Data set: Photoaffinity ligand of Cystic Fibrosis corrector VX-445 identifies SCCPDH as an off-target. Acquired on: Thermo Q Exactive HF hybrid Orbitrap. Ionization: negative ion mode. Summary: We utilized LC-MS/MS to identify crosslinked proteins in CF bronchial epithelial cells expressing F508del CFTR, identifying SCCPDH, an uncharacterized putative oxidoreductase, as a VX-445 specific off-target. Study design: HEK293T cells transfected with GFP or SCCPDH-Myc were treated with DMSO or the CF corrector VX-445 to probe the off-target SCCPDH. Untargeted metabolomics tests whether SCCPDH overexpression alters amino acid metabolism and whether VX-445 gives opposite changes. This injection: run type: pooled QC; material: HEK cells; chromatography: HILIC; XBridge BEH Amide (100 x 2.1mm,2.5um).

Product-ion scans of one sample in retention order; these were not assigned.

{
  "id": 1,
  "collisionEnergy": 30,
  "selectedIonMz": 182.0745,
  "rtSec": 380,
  "ms2": [[59.014, 54], [60.017, 16], [71.014, 35], [72.017, 26], [73.029, 18], [89.024, 44], [90.028, 48], [101.024, 31], [102.028, 45], [116.995, 19], [182.075, 100]]
}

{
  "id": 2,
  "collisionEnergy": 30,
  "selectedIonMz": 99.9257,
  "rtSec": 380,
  "ms2": [[60.002, 3], [72.897, 3], [92.886, 3], [99.926, 100]]
}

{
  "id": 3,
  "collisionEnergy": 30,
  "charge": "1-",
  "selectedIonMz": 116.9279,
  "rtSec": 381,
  "ms2": [[56.005, 1], [78.457, 1], [99.926, 26], [116.928, 100]]
}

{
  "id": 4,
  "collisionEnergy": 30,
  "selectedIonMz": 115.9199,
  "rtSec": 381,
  "ms2": [[65.014, 16], [89.015, 20], [95.999, 16], [99.926, 100], [115.920, 23]]
}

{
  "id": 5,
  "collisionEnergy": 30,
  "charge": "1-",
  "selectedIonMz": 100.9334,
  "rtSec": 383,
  "ms2": [[65.637, 2], [100.933, 100]]
}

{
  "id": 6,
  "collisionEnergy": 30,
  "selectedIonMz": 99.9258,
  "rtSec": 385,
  "ms2": [[68.170, 3], [82.068, 3], [99.926, 100]]
}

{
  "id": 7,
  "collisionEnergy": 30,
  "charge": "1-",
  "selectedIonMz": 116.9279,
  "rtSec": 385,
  "ms2": [[81.880, 1], [99.926, 24], [116.928, 100]]
}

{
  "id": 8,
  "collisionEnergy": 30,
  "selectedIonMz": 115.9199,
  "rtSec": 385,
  "ms2": [[89.015, 28], [99.926, 100]]
}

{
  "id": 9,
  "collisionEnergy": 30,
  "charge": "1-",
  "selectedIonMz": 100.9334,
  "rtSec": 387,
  "ms2": [[62.906, 4], [85.880, 4], [95.994, 4], [100.933, 100]]
}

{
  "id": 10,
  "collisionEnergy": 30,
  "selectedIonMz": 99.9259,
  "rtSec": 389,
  "ms2": [[54.992, 4], [81.002, 4], [99.926, 100]]
}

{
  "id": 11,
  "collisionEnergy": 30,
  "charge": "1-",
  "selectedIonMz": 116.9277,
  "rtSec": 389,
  "ms2": [[99.926, 27], [116.928, 100]]
}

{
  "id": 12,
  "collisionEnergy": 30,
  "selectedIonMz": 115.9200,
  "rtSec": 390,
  "ms2": [[89.015, 50], [99.926, 100], [102.649, 19]]
}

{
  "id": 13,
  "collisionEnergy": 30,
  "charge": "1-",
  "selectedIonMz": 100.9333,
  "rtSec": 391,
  "ms2": [[55.019, 3], [100.933, 100]]
}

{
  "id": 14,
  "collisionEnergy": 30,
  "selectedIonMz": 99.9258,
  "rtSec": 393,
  "ms2": [[57.584, 3], [62.761, 4], [99.926, 100]]
}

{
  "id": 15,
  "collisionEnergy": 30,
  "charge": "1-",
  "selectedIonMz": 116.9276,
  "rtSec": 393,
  "ms2": [[66.104, 1], [80.775, 1], [99.926, 25], [116.928, 100]]
}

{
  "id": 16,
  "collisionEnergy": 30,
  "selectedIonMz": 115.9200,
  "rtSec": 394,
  "ms2": [[65.015, 29], [67.993, 24], [82.063, 22], [89.014, 62], [99.925, 100], [115.920, 30]]
}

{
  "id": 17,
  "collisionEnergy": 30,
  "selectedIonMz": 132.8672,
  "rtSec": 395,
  "ms2": [[59.890, 6], [85.409, 5], [100.201, 6], [132.867, 100]]
}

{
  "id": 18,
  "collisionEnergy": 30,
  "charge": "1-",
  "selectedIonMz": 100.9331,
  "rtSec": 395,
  "ms2": [[68.006, 3], [97.024, 3], [100.933, 100]]
}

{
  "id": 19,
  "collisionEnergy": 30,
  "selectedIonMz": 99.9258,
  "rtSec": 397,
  "ms2": [[70.746, 5], [93.290, 4], [99.926, 100]]
}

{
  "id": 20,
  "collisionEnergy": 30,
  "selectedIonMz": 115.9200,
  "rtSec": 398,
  "ms2": [[89.015, 46], [94.915, 25], [99.926, 100], [115.921, 27]]
}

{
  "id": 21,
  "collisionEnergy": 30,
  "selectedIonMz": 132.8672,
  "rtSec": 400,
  "ms2": [[61.615, 5], [63.790, 4], [95.732, 4], [129.000, 4], [132.867, 100]]
}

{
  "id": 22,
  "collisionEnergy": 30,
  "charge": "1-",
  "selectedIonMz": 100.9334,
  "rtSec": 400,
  "ms2": [[52.280, 3], [60.320, 3], [100.933, 100]]
}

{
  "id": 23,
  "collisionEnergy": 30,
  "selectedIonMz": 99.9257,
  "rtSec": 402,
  "ms2": [[56.960, 3], [63.259, 4], [90.754, 4], [99.926, 100]]
}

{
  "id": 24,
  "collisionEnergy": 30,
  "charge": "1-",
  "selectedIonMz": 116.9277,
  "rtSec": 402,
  "ms2": [[54.229, 1], [58.299, 1], [85.354, 1], [94.636, 1], [96.561, 2], [99.926, 28], [116.928, 100]]
}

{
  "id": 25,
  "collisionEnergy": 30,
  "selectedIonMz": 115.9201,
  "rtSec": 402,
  "ms2": [[84.040, 18], [89.014, 36], [99.926, 100], [115.920, 22]]
}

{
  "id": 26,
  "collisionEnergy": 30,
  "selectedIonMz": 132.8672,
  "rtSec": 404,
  "ms2": [[74.672, 5], [90.532, 5], [101.707, 5], [120.835, 6], [121.766, 5], [132.867, 100]]
}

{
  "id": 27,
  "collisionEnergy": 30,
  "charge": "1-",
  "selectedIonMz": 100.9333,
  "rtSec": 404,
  "ms2": [[74.038, 3], [100.933, 100]]
}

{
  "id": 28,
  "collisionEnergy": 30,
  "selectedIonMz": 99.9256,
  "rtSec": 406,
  "ms2": [[61.202, 4], [61.462, 3], [66.561, 3], [66.741, 4], [67.529, 4], [69.385, 4], [87.865, 4], [99.926, 100]]
}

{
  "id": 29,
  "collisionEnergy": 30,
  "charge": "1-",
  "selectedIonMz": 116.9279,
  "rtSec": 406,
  "ms2": [[79.731, 1], [99.926, 26], [116.928, 100]]
}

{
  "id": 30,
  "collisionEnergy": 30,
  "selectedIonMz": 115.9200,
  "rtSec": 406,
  "ms2": [[89.015, 62], [99.925, 100], [115.919, 34]]
}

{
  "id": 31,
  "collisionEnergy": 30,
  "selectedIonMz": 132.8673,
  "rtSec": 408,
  "ms2": [[61.607, 6], [65.049, 7], [67.841, 5], [68.207, 6], [68.269, 6], [69.428, 5], [109.173, 6], [132.867, 100]]
}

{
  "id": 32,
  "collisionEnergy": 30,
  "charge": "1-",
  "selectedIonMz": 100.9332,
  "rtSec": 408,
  "ms2": [[60.340, 4], [64.854, 3], [73.504, 4], [100.933, 100]]
}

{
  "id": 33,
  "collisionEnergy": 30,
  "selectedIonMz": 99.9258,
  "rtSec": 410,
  "ms2": [[57.230, 4], [65.086, 4], [85.987, 4], [99.926, 100]]
}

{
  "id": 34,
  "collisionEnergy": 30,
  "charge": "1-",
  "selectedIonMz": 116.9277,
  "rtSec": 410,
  "ms2": [[99.926, 27], [116.928, 100]]
}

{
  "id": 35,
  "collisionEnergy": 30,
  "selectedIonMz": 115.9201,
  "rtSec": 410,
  "ms2": [[67.985, 22], [89.015, 60], [99.926, 100], [115.921, 23]]
}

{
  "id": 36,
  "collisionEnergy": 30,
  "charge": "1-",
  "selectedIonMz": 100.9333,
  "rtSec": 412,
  "ms2": [[57.976, 3], [100.933, 100]]
}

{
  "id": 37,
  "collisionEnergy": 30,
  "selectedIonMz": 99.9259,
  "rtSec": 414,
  "ms2": [[52.994, 3], [53.067, 4], [53.978, 3], [99.926, 100]]
}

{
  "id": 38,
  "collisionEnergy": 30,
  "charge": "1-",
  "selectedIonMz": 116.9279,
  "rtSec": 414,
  "ms2": [[83.850, 1], [99.926, 28], [116.928, 100]]
}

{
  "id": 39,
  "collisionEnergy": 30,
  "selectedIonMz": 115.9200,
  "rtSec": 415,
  "ms2": [[65.014, 33], [89.014, 70], [99.926, 100]]
}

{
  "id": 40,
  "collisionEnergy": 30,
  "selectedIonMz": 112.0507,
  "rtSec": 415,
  "ms2": [[68.996, 46], [79.893, 8], [97.028, 13], [112.051, 100]]
}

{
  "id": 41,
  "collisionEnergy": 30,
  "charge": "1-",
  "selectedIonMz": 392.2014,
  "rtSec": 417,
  "ms2": [[88.040, 67], [121.943, 43], [130.062, 100], [342.418, 53]]
}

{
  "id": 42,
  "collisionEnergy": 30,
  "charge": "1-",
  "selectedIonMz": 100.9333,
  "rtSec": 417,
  "ms2": [[52.960, 5], [80.889, 6], [100.933, 100]]
}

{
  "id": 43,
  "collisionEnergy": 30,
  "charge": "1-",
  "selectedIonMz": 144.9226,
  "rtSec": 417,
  "ms2": [[60.127, 84], [79.754, 100], [127.415, 87], [138.952, 95]]
}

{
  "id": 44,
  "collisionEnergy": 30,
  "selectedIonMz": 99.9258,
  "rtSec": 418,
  "ms2": [[59.729, 5], [60.474, 4], [63.001, 5], [99.926, 100]]
}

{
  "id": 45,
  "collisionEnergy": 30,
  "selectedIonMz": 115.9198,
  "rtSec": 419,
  "ms2": [[56.074, 13], [65.015, 21], [89.014, 41], [99.926, 100], [115.919, 18]]
}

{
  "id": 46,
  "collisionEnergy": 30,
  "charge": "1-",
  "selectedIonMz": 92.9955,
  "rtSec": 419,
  "ms2": [[65.015, 41], [80.689, 13], [92.996, 100]]
}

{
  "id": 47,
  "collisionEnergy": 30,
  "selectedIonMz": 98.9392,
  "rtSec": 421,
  "ms2": [[59.488, 9], [60.517, 9], [98.939, 100]]
}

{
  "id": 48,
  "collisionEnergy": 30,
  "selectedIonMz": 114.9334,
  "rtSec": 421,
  "ms2": [[71.014, 4], [93.898, 4], [97.931, 29], [114.933, 100]]
}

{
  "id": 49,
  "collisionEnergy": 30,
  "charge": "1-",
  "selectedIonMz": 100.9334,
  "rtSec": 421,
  "ms2": [[83.930, 1], [100.933, 100]]
}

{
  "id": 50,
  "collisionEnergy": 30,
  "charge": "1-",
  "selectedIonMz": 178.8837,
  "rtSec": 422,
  "ms2": [[78.959, 100], [92.996, 10], [110.984, 11], [178.885, 5]]
}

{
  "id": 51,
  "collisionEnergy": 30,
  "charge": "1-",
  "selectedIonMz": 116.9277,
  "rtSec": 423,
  "ms2": [[73.029, 1], [99.926, 26], [116.928, 100]]
}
